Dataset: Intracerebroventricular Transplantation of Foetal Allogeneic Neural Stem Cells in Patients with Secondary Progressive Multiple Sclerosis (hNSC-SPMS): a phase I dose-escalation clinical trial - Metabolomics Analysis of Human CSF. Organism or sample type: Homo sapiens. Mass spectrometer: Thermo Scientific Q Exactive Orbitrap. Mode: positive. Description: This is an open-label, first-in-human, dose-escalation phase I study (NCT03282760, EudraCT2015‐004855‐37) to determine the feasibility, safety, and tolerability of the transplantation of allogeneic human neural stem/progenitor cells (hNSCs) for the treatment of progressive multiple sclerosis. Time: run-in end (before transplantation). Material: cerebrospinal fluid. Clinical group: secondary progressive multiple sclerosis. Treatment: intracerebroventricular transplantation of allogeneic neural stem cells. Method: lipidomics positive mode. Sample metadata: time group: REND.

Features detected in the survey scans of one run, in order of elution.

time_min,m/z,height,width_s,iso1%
0.19,308.8787,2.8e5,9,-
0.19,564.5850,2.6e5,7,-
0.19,508.6235,2.5e5,7,-
0.19,250.9200,2.4e5,7,-
0.19,568.6614,2.3e5,7,-
0.19,624.5405,1.6e5,7,-
0.21,460.8196,2.6e5,9,-
0.21,380.8134,2.5e5,9,-
0.21,240.8518,2.3e5,7,-
0.21,149.0185,2.2e5,15,-
0.21,458.8225,2.2e5,9,-
0.21,780.7559,2.1e5,7,-
0.23,400.8896,2.7e5,11,-
0.23,524.7940,2.6e5,11,-
0.23,502.7467,2.6e5,11,-
0.23,561.1289,2.5e5,21,-
0.23,633.1498,2.4e5,25,-
0.23,584.7496,2.4e5,10,-
0.23,442.7911,2.2e5,11,-
0.23,386.8293,2.2e5,12,-
0.23,402.8869,2.1e5,7,-
0.23,666.7523,2.1e5,7,-
0.23,542.8485,1.9e5,9,-
0.23,540.8512,1.9e5,9,-
0.23,504.7441,1.8e5,7,-
0.23,528.7884,1.6e5,11,-
0.23,478.7025,1.6e5,7,-
0.23,420.7434,1.6e5,11,-
0.23,582.7522,1.6e5,7,-
0.25,530.6450,1.9e5,5,-
0.27,436.8005,2.7e5,9,-
0.27,424.8208,2.7e5,9,-
0.27,842.7093,2.5e5,7,-
0.27,276.9616,2.4e5,9,-
0.27,330.7531,2.1e5,7,-
0.27,704.7444,1.9e5,7,-
0.27,472.8850,1.8e5,9,-
0.27,172.1332,1.8e5,16,-
0.27,646.7860,1.7e5,7,-
0.27,332.9231,1.7e5,9,-
0.29,218.1081,2.7e5,10,-
0.29,458.8482,2.7e5,10,-
0.29,864.7559,2.6e5,9,-
0.29,808.7945,2.5e5,9,-
0.29,866.7534,2.4e5,7,-
0.29,438.9707,2.1e5,10,-
0.29,164.0294,2.0e5,14,-
0.29,496.9296,2.0e5,9,-
0.29,518.8040,1.9e5,9,-
0.29,434.8035,1.9e5,7,-
0.29,306.9065,1.9e5,9,-
0.29,412.7562,1.8e5,7,-
0.29,388.9608,1.8e5,9,-
0.29,560.7050,1.7e5,7,-
0.29,600.8067,1.7e5,6,-
0.29,187.0578,1.5e5,9,-
0.29,622.8524,1.4e5,7,-
0.31,832.8399,1.9e5,9,-
0.31,413.0051,1.8e5,12,-
0.31,910.8482,1.8e5,9,-
0.31,748.7563,1.7e5,9,-
0.31,495.0081,1.6e5,12,-
0.31,610.7914,1.5e5,9,-
0.31,165.0135,1.3e5,15,-
0.34,484.8900,2.6e5,12,-
0.34,520.9739,2.4e5,11,-
0.34,936.8894,2.4e5,9,-
0.34,564.8955,2.4e5,11,-
0.34,934.8912,2.3e5,10,-
0.34,384.8323,2.3e5,12,-
0.34,606.7969,2.3e5,10,-
0.34,170.1176,2.3e5,17,-
0.34,552.9159,2.3e5,11,-
0.34,389.0407,2.2e5,10,-
0.34,688.7994,1.8e5,10,-
0.34,774.8804,1.8e5,9,-
0.34,634.9193,1.7e5,9,-
0.34,192.0994,1.7e5,6,-
0.34,270.9808,1.4e5,14,-
0.34,328.0354,1.3e5,5,-
0.36,231.6635,2.6e5,10,-
0.36,554.9997,2.6e5,5,-
0.36,1007.0249,2.6e5,4,-
0.36,450.9493,2.5e5,6,-
0.36,616.9922,2.2e5,5,-
0.36,426.9308,2.0e5,11,-
0.36,452.9860,2.0e5,6,-
0.36,530.8728,1.9e5,5,-
0.36,530.9563,1.7e5,6,-
0.36,200.0407,1.6e5,9,-
0.38,390.9365,2.7e5,5,-
0.38,726.9356,2.5e5,6,-
0.38,702.8911,2.4e5,5,-
0.38,395.0275,2.4e5,6,-
0.38,500.9919,2.4e5,5,-
0.38,582.9947,2.4e5,5,-
0.38,554.9424,2.3e5,5,-
0.38,286.8600,2.3e5,6,-
0.38,805.0420,2.2e5,7,-
0.38,254.9827,2.1e5,11,-
0.38,418.9887,2.0e5,6,-
0.38,448.8680,2.0e5,11,-
0.38,784.8952,2.0e5,4,-
0.38,808.9388,1.9e5,6,-
0.38,636.9448,1.9e5,5,-
0.38,184.9773,1.8e5,6,-
0.38,392.9074,1.8e5,5,-
0.38,698.9951,1.7e5,5,-
0.38,747.0009,1.6e5,5,-
0.38,310.9045,1.6e5,5,-
0.38,228.0215,1.5e5,9,-
0.38,366.8663,1.5e5,5,-
0.38,218.9173,1.4e5,6,-
0.38,205.0924,1.3e5,6,-
0.38,244.8707,1.2e5,6,-
0.38,300.9464,1.1e5,6,-
0.40,265.0353,2.5e5,5,-
0.40,355.0283,2.1e5,5,-
0.40,350.8348,2.0e5,5,-
0.40,234.9175,1.6e5,5,-
0.40,634.1506,1.5e5,19,64
0.40,423.2137,1.4e5,6,-
0.40,341.0336,1.2e5,5,-
0.40,890.9404,9.8e4,5,-
0.40,381.1670,9.5e4,5,-
0.42,575.1050,2.5e5,25,48
0.42,441.2244,1.6e5,6,-
0.42,399.1775,1.5e5,10,-
0.42,334.2349,1.4e5,5,-
0.42,286.9964,1.3e5,10,-
0.42,304.9621,1.1e5,5,-
0.42,236.1618,1.0e5,5,-
0.42,204.9933,8.7e4,9,-
0.42,397.1409,8.3e4,19,-
0.42,516.9739,6.8e4,24,-
0.42,386.9656,6.7e4,6,-
0.44,352.9680,1.1e5,28,-
0.44,236.9980,9.2e4,9,-
0.44,298.1778,7.7e4,6,-
0.44,302.9739,5.7e4,44,-
0.44,363.1562,5.4e4,15,-
0.46,598.9771,9.3e4,15,-
0.46,427.0679,5.9e4,10,-
0.46,147.1127,5.6e4,15,-
0.46,251.1805,5.3e4,10,-
0.46,337.1043,4.2e4,5,-
0.46,330.9566,3.7e4,22,-
0.48,519.1963,2.4e5,5,35
0.48,501.0862,2.3e5,23,35
0.48,228.1957,1.8e5,10,-
0.48,397.2007,1.7e5,5,-
0.48,295.1173,1.5e5,5,-
0.48,135.0803,1.2e5,5,-
0.48,649.1234,1.1e5,15,54
0.48,446.2533,8.9e4,6,-
0.48,529.2911,6.2e4,6,-
0.48,680.9794,5.8e4,11,-
0.48,488.3000,5.5e4,6,-
0.48,532.9510,5.3e4,11,-
0.48,272.0171,5.0e4,9,-
0.48,903.0258,4.5e4,6,-
0.48,507.0942,4.1e4,15,-
0.48,837.0011,3.9e4,8,-
0.50,508.9901,2.7e5,19,17
0.50,575.0159,2.6e5,17,27
0.50,426.9870,2.0e5,31,-
0.50,657.0185,1.9e5,13,34
0.50,590.9927,1.5e5,15,-
0.50,739.0209,1.1e5,15,-
0.50,672.9954,9.5e4,15,-
0.50,180.9783,9.4e4,32,-
0.50,821.0236,7.6e4,8,-
0.50,163.0752,6.5e4,6,-
0.50,762.9819,5.2e4,10,-
0.50,360.9582,5.1e4,33,-
0.50,754.9976,5.1e4,13,-
0.50,288.0299,4.6e4,6,-
0.50,332.2197,3.9e4,15,-
0.50,696.9559,3.8e4,6,-
0.50,614.9539,3.6e4,18,-
0.50,556.9952,3.6e4,8,-
0.50,128.1071,3.5e4,78,-
0.50,228.9834,3.4e4,9,-
0.50,156.0767,2.5e4,17,-
0.52,699.0072,3.3e4,13,-
0.54,353.0697,9.5e4,8,-
0.54,262.1775,6.1e4,8,-
0.54,192.1382,3.5e4,5,-
0.54,368.9994,2.2e4,26,-
0.57,222.0050,7.5e4,47,-
0.57,169.0346,2.4e4,10,-
0.57,289.9805,2.2e4,27,-
0.59,206.0274,9.8e4,45,-
0.59,241.1407,7.5e4,6,-
0.59,241.0359,7.2e4,65,-
0.59,535.0013,5.4e4,22,-
0.59,370.9952,4.9e4,31,-
0.59,442.2276,2.7e4,10,-
0.59,220.9710,2.3e4,32,-
0.59,299.1569,2.0e4,9,-
